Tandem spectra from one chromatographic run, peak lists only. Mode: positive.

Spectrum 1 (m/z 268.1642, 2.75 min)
81.0701	286
107.0858	434
109.0652	430
145.1009	304
149.0962	364
161.1325	273
191.1067	573
192.1115	276
209.1166	317
268.1616	999

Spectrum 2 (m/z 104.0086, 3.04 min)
58.0656	46
60.9869	142
78.9972	235
84.9599	21
97.0076	999
99.0034	88

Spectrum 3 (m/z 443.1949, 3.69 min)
91.8641	33
118.0861	60
160.0972	45
223.0628	46
241.0745	278
259.0854	999
260.0873	56
277.0957	608
278.1025	37
443.1945	289

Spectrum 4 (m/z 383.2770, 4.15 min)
281.1763	87
326.1329	84
383.2776	999

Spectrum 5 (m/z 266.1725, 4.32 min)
54.9618	55
58.9012	59
112.9687	59
163.1155	84
224.1069	74
266.1726	999

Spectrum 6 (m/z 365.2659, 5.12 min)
57.9945	57
82.0430	56
139.9667	61
198.1813	73
365.2669	999

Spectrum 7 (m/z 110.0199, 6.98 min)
67.0546	62
69.0702	40
72.9374	43
77.9990	137
86.0066	25
87.0041	999
88.0043	95
90.9478	33
96.0093	75
97.0095	53

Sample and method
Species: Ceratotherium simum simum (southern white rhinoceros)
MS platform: Q Exactive
Study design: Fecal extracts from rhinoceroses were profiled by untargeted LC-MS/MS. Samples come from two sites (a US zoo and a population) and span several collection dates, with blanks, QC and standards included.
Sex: female
Health: healthy
Latitude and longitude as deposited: 32.88 N, 117.23 W
Material: feces
Setting: zoo
Extract: methanol-water (1:1)
Method: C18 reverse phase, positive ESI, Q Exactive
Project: SD Zoo - Rhino fecal samples 2019
Keywords: Rhino, fecal
